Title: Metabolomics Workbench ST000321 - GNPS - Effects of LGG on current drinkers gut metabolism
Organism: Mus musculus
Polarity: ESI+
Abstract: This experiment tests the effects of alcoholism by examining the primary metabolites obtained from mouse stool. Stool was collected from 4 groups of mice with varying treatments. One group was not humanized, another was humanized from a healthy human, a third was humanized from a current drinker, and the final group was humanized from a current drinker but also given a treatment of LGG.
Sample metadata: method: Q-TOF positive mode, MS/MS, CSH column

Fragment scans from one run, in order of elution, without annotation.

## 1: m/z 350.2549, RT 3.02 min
    115.094 : 100.0
    87.064 : 62.2
    171.121 : 29.2
    117.073 : 28.1
    59.031 : 23.7
    143.084 : 16.7
    88.067 : 14.5
    290.182 : 12.0
    103.055 : 10.5
    86.055 : 9.9
    146.098 : 7.8
    45.032 : 7.1
    120.880 : 6.0
    131.063 : 5.4
    86.115 : 4.8
    59.067 : 4.2
    320.767 : 4.0
    89.040 : 3.8
    297.992 : 3.4
    86.082 : 3.3
    62.990 : 3.3
    224.795 : 3.3
    131.088 : 2.9
    175.924 : 2.8
    61.005 : 2.7
    311.727 : 2.7
    173.828 : 2.6

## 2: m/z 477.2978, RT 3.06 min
    243.871 : 100.0
    311.174 : 97.3
    379.274 : 71.9
    283.784 : 51.0
    212.013 : 48.7
    59.059 : 48.5
    132.080 : 43.8
    193.803 : 43.7
    78.932 : 42.0
    125.918 : 42.0
    387.345 : 39.9
    55.915 : 39.6
    350.357 : 39.6
    428.731 : 39.2
    248.277 : 36.8
    237.278 : 36.3
    116.135 : 36.0

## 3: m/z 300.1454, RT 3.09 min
    300.144 : 100.0
    106.067 : 70.1
    282.136 : 12.8
    209.057 : 10.9
    236.097 : 9.5
    168.050 : 8.9
    208.056 : 7.7
    147.034 : 6.3
    254.253 : 5.8
    280.792 : 4.4
    93.058 : 4.2
    45.038 : 4.1
    212.224 : 3.7
    106.138 : 3.4
    242.099 : 2.8
    77.041 : 2.3
    209.145 : 1.8
    243.899 : 1.7
    138.916 : 1.7
    252.077 : 1.6
    61.039 : 1.6
    210.091 : 1.6

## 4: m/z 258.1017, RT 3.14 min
    106.066 : 100.0
    93.058 : 77.0
    58.065 : 31.3
    198.917 : 23.2
    166.063 : 23.1
    184.070 : 12.6
    106.114 : 12.2
    133.014 : 11.4
    213.132 : 10.6
    186.055 : 10.4
    93.113 : 7.4
    67.027 : 6.7
    55.051 : 6.6
    106.144 : 6.0
    158.873 : 5.7
    216.071 : 5.5
    43.911 : 5.5
    72.094 : 5.2

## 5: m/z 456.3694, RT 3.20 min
    227.176 : 100.0
    273.187 : 90.4
    93.071 : 63.4
    135.113 : 50.3
    119.083 : 45.6
    139.078 : 41.8
    263.203 : 41.8
    187.115 : 40.0
    252.902 : 39.0
    125.066 : 34.1
    159.108 : 31.1
    347.258 : 28.2
    291.193 : 27.6
    237.172 : 27.4
    271.906 : 25.3
    111.047 : 24.1
    137.100 : 21.9
    152.103 : 20.2
    121.093 : 19.3
    172.807 : 17.8
    329.246 : 17.8
    121.062 : 17.1
    432.295 : 16.9
    213.026 : 15.6
    105.067 : 15.5
    456.364 : 15.5
    273.329 : 14.2
    119.115 : 14.0

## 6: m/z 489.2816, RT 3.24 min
    421.293 : 100.0
    90.976 : 34.6
    236.077 : 5.7
    102.067 : 5.5
    407.153 : 5.1
    471.383 : 4.6
    195.832 : 4.0
    113.021 : 3.8
    193.943 : 3.5
    361.259 : 3.1
    421.430 : 2.6
    102.101 : 2.5
    242.088 : 2.3

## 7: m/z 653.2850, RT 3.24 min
    597.216 : 100.0
    653.276 : 97.7
    541.153 : 67.2
    99.027 : 26.4
    329.097 : 23.9
    160.087 : 16.1
    409.049 : 15.8
    295.205 : 14.9
    607.506 : 11.4
    409.090 : 10.6
    305.954 : 10.5
    637.295 : 9.7
    148.931 : 8.9
    353.017 : 8.8
    599.111 : 8.5
    385.141 : 7.5
    443.126 : 7.1
    284.251 : 7.1
    542.333 : 5.8
    601.248 : 5.6
    124.130 : 5.4
    648.217 : 5.3
    603.393 : 5.3
    228.261 : 4.7
    597.804 : 4.7
    310.870 : 4.7
    504.454 : 4.4
    210.885 : 4.4

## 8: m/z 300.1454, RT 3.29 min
    300.145 : 100.0
    106.066 : 78.1
    93.055 : 19.4
    282.130 : 17.6
    45.036 : 16.5
    87.065 : 8.1
    97.103 : 8.1
    165.042 : 6.7
    106.886 : 5.8
    195.247 : 4.8
    147.038 : 4.3
    137.888 : 4.0
    61.027 : 3.9
    81.070 : 3.7
    124.883 : 3.5
    288.175 : 3.5
    232.157 : 3.5
    80.046 : 2.9
    287.093 : 2.9
    269.766 : 2.9
    212.020 : 2.9
    183.952 : 2.9
    119.082 : 2.9
    260.162 : 2.8

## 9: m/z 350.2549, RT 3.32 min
    115.093 : 100.0
    87.061 : 44.1
    171.122 : 33.9
    115.052 : 29.6
    45.031 : 24.7
    56.047 : 23.0
    116.091 : 18.3
    116.106 : 15.4
    89.038 : 13.6
    143.087 : 12.8
    61.010 : 6.4
    340.895 : 5.9
    171.163 : 5.2
    56.073 : 4.8
    296.196 : 4.7
    61.027 : 4.7
    269.768 : 4.6
    143.132 : 4.5
    322.104 : 4.2
    348.372 : 4.1
    282.740 : 3.9
    117.070 : 3.9
    57.966 : 3.8
    250.764 : 3.8

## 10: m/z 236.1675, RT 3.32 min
    89.043 : 100.0
    87.062 : 75.4
    115.087 : 64.3
    61.010 : 60.4
    56.055 : 46.0
    89.077 : 22.4
    59.029 : 18.9
    88.937 : 17.9
    177.130 : 14.2
    177.834 : 13.7
    66.915 : 13.6
    159.080 : 12.7
    163.157 : 12.1
    216.181 : 11.8

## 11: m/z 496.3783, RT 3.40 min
    44.050 : 100.0
    45.031 : 22.9
    62.059 : 13.5
    89.062 : 10.8
    355.364 : 8.7
    75.046 : 7.8
    183.204 : 6.7
    173.049 : 6.1
    81.077 : 5.9
    85.098 : 5.3
    135.115 : 4.8
    133.089 : 4.6
    183.914 : 4.6
    406.327 : 4.2
    173.010 : 4.2
    104.111 : 4.0
    483.859 : 3.8
    182.105 : 3.3
    165.128 : 3.0
    352.242 : 2.9
    105.971 : 2.8
    298.186 : 2.8
    89.097 : 2.5
    274.257 : 2.5
    220.876 : 2.5

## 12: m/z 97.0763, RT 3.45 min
    97.078 : 100.0
    56.051 : 98.1
    42.034 : 45.8
    90.111 : 6.1

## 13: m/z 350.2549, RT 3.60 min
    115.095 : 100.0
    87.060 : 65.7
    171.120 : 46.1
    115.056 : 28.6
    59.035 : 17.1
    117.068 : 16.5
    87.088 : 12.8
    45.039 : 11.2
    75.027 : 10.6
    143.088 : 8.8
    143.118 : 7.3
    323.395 : 6.7
    183.145 : 5.2
    114.110 : 5.1
    271.884 : 5.1
    330.803 : 4.6

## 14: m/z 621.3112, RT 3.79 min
    509.190 : 100.0
    621.303 : 55.7
    279.118 : 30.5
    271.202 : 23.9
    453.127 : 20.4
    223.051 : 18.6
    57.068 : 14.8
    215.141 : 13.4
    565.249 : 13.1
    433.155 : 13.0
    335.173 : 8.4
    439.343 : 7.9
    377.091 : 7.6
    527.465 : 7.5
    243.169 : 6.8
    147.022 : 6.1
    95.082 : 5.2
    159.078 : 5.1
    267.109 : 4.6
    205.051 : 4.4
    377.134 : 4.2
    510.182 : 3.8
    509.449 : 3.6
    144.088 : 3.1
    271.275 : 3.1
    515.116 : 2.8
    617.727 : 2.7
    455.364 : 2.7

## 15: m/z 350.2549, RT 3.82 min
    87.063 : 100.0
    115.095 : 87.9
    171.117 : 36.9
    89.046 : 14.8
    59.033 : 12.5
    143.089 : 12.1
    177.087 : 9.4
    87.110 : 5.9
    115.058 : 5.8
    144.114 : 5.7
    59.057 : 5.2
    171.180 : 4.7
    242.850 : 4.1
    179.947 : 3.7
    137.101 : 3.5
    45.934 : 3.1
    117.073 : 2.9

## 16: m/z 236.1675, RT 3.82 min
    56.050 : 100.0
    189.865 : 22.5
    116.964 : 16.5
    89.051 : 10.2
    131.051 : 8.7
    115.095 : 8.5
    153.076 : 6.9
    224.219 : 6.7
    46.075 : 6.6

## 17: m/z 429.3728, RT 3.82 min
    71.087 : 100.0
    175.111 : 50.4
    57.068 : 42.1
    117.071 : 40.8
    261.188 : 39.7
    149.134 : 35.4
    159.107 : 34.1
    313.232 : 33.6
    131.082 : 33.4
    249.873 : 33.3
    59.061 : 31.4
    123.118 : 30.2
    411.358 : 28.3
    229.204 : 26.6
    173.138 : 23.3
    151.078 : 22.7
    245.229 : 20.2
    95.091 : 18.5
    111.117 : 16.6
    117.097 : 16.2
    192.837 : 13.8
    383.380 : 12.9
    69.069 : 12.6
    137.123 : 11.8
    283.981 : 11.1
    97.104 : 10.1
    245.271 : 10.0
    139.908 : 9.5

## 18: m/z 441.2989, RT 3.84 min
    315.108 : 100.0
    250.072 : 85.4
    441.302 : 71.7
    171.005 : 55.4
    315.136 : 52.7
    284.296 : 43.2
    173.952 : 30.1
    123.113 : 26.4
    367.728 : 25.1
    384.210 : 20.8
    202.765 : 20.8
    207.893 : 19.7
    67.932 : 19.5
    48.920 : 19.0
    316.931 : 18.9
    293.819 : 18.2
    115.855 : 18.1
    219.865 : 16.8
    438.973 : 16.6

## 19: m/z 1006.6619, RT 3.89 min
    765.387 : 100.0
    709.323 : 91.4
    1006.654 : 87.5
    821.440 : 67.5
    653.256 : 36.3
    259.169 : 17.0
    747.374 : 16.4
    599.322 : 15.9
    691.293 : 15.3
    731.419 : 14.0
    149.063 : 12.1
    766.362 : 11.8
    527.299 : 11.4
    803.437 : 11.3
    675.346 : 11.0
    487.185 : 10.3
    710.313 : 9.8
    654.257 : 9.5
    899.587 : 9.5
    711.448 : 8.7
    563.237 : 6.1
    62.077 : 6.1
    653.367 : 5.8
    766.453 : 5.8
    655.364 : 5.6
    822.457 : 5.4
    766.759 : 5.3
    635.379 : 5.3

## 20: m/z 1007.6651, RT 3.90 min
    710.324 : 100.0
    1007.668 : 84.8
    766.380 : 82.4
    653.249 : 55.0
    599.326 : 37.8
    822.426 : 29.8
    635.213 : 28.0
    619.285 : 26.9
    748.378 : 26.0
    747.347 : 24.0
    654.257 : 23.6
    731.413 : 22.2
    525.258 : 21.2
    821.406 : 21.1
    821.465 : 19.8
    765.388 : 19.7
    709.318 : 17.7
    691.309 : 17.0
    598.266 : 15.4
    697.026 : 15.4
    433.251 : 14.2
    149.059 : 14.1
    637.293 : 14.0
    877.455 : 13.9
    471.236 : 13.1
    581.302 : 11.6
    321.239 : 11.4
    748.452 : 11.2

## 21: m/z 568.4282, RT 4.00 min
    209.132 : 100.0
    185.138 : 87.6
    117.093 : 67.9
    121.099 : 66.7
    266.200 : 65.7
    87.047 : 41.9
    217.163 : 41.4
    313.189 : 39.8
    111.076 : 39.2
    187.147 : 38.9
    137.091 : 36.9
    195.114 : 36.4
    318.231 : 35.8
    213.111 : 34.3
    138.103 : 33.2
    107.085 : 31.1
    233.208 : 30.0
    455.222 : 28.8
    105.076 : 27.0
    355.126 : 24.9
    263.706 : 23.0
    214.133 : 22.1
    267.225 : 20.9
    241.197 : 19.2
    313.248 : 19.2
    106.078 : 18.9
    143.847 : 18.9
    133.104 : 18.3

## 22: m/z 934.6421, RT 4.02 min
    693.360 : 100.0
    749.427 : 96.1
    637.299 : 74.7
    527.303 : 55.1
    471.237 : 49.0
    731.420 : 45.6
    934.639 : 36.0
    675.352 : 28.5
    415.175 : 27.9
    581.232 : 24.3
    619.290 : 20.4
    639.424 : 18.9
    805.491 : 16.5
    694.387 : 12.0
    583.374 : 8.5
    750.440 : 7.4
    563.237 : 7.1
    787.479 : 6.6
    638.299 : 6.3
    111.088 : 6.0
    133.059 : 5.7
    731.907 : 5.6
    732.432 : 5.3
    693.552 : 4.5
    731.534 : 4.2
    747.388 : 3.8
    584.374 : 3.7
    675.453 : 3.5

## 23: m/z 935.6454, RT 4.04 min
    750.427 : 100.0
    471.240 : 65.0
    749.423 : 63.8
    638.305 : 57.6
    694.358 : 53.5
    693.355 : 49.3
    676.351 : 46.9
    415.169 : 44.0
    675.357 : 43.0
    732.408 : 35.2
    731.427 : 29.8
    59.050 : 28.2
    637.286 : 27.6
    527.301 : 25.2
    639.404 : 24.1
    581.233 : 22.1
    694.431 : 19.0
    749.531 : 17.5
    471.299 : 17.4
    582.243 : 17.2
    563.220 : 16.0
    935.644 : 15.1
    862.532 : 13.7
    528.287 : 11.5
    473.258 : 11.0
    861.559 : 10.8
    638.394 : 10.7
    693.499 : 10.4

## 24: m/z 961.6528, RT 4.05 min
    45.045 : 100.0
    961.643 : 58.6
    45.063 : 17.4
    267.069 : 16.1
    915.254 : 7.4
    319.719 : 7.1
    448.313 : 6.8
    944.522 : 6.4
    561.276 : 6.0
    589.884 : 5.9
    601.264 : 5.4
    610.496 : 5.0
    519.870 : 5.0
    322.931 : 4.8
    544.291 : 4.6
    950.176 : 4.4
    507.909 : 4.4
    840.544 : 4.4
    869.459 : 4.3
    72.013 : 4.3
    409.739 : 4.1
    481.727 : 4.1
    884.171 : 4.1
    906.151 : 4.1
    455.812 : 4.0
    225.148 : 4.0
    569.580 : 4.0
    817.452 : 4.0

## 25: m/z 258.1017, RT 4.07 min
    93.057 : 100.0
    106.066 : 83.5
    137.010 : 79.1
    186.067 : 71.6
    106.089 : 39.8
    199.086 : 31.1
    137.041 : 18.4
    194.158 : 17.2
    106.125 : 15.1
    168.054 : 14.6
    67.982 : 14.2
    240.073 : 13.5
    139.865 : 12.2
    188.080 : 11.5
    206.833 : 11.4
    102.966 : 10.2
    214.246 : 10.1

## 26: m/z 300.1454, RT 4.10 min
    300.147 : 100.0
    106.066 : 92.6
    93.057 : 31.9
    95.081 : 11.1
    234.064 : 10.1
    106.100 : 9.9
    59.035 : 8.9
    55.056 : 7.9
    228.103 : 7.2
    262.943 : 7.0
    204.152 : 6.2
    44.047 : 4.9
    136.999 : 4.3
    106.138 : 4.1
    283.322 : 4.0
    128.897 : 3.6
    118.997 : 3.4
    187.077 : 3.4
    111.876 : 3.3
    236.095 : 3.2
    165.890 : 3.2
    175.908 : 3.2
    84.066 : 3.0
    113.107 : 2.9
    53.037 : 2.9
    232.753 : 2.6
    205.259 : 2.5
    136.099 : 2.5

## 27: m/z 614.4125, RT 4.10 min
    614.408 : 100.0
    175.137 : 15.8
    59.061 : 12.0
    298.070 : 9.8
    244.852 : 8.8
    106.068 : 8.4
    89.059 : 7.7
    359.146 : 6.5
    176.107 : 6.1
    555.579 : 3.8
    313.008 : 2.7
    106.096 : 2.7
    356.051 : 2.7
    118.059 : 2.5
    368.765 : 2.5
    165.916 : 2.3
    218.850 : 2.2
    298.118 : 2.2
    249.823 : 2.1
    413.131 : 2.0
    492.592 : 2.0
    157.920 : 2.0
    139.167 : 2.0
    545.388 : 2.0
    170.887 : 2.0
    390.962 : 2.0
    596.395 : 2.0
    394.331 : 1.9

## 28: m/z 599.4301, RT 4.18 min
    599.432 : 100.0
    373.935 : 34.4
    82.939 : 32.4
    144.070 : 29.0
    401.286 : 28.1
    70.072 : 24.4
    182.133 : 22.9
    312.842 : 20.2
    430.146 : 18.7
    565.393 : 18.1
    202.102 : 16.3
    146.055 : 15.7
    140.171 : 14.5
    365.363 : 13.8
    440.709 : 12.2
    449.481 : 11.8
    223.911 : 11.6
    435.780 : 11.6
    443.873 : 10.9
    536.915 : 10.9
    577.059 : 10.6
    82.983 : 10.5
    404.372 : 10.5
    198.024 : 10.3
    270.011 : 10.3
    563.291 : 10.1

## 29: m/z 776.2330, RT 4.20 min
    281.049 : 100.0
    371.096 : 92.5
    355.065 : 88.4
    429.086 : 48.7
    297.077 : 46.2
    341.019 : 37.8
    223.070 : 36.2
    445.119 : 28.8
    73.062 : 22.4
    618.898 : 12.4
    389.109 : 10.2
    267.005 : 10.1
    373.677 : 10.1
    743.491 : 8.8
    415.050 : 7.6
    429.172 : 6.2
    326.959 : 5.7
    469.116 : 5.7
    503.121 : 5.6
    510.481 : 5.5
    223.150 : 5.3
    371.234 : 5.2
    355.197 : 5.1
    372.081 : 5.0
    446.154 : 5.0
    341.102 : 4.8
    356.348 : 4.7
    302.078 : 4.5

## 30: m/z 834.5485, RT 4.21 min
    834.552 : 100.0
    99.082 : 16.3
    574.518 : 12.5
    592.520 : 11.2
    575.544 : 9.8
    283.009 : 9.4
    672.482 : 8.5
    574.696 : 6.6
    690.988 : 6.5
    327.032 : 6.0
    133.083 : 5.8
    602.025 : 4.4
    245.013 : 4.1
    381.902 : 4.1
    314.166 : 3.7
    488.367 : 3.5
    42.996 : 3.3
    164.181 : 3.2
    194.821 : 3.2
    427.650 : 3.0
    407.313 : 3.0
    684.896 : 2.9
    40.051 : 2.8
    775.583 : 2.8
    254.920 : 2.8
    419.058 : 2.8
    732.294 : 2.8
    622.433 : 2.6
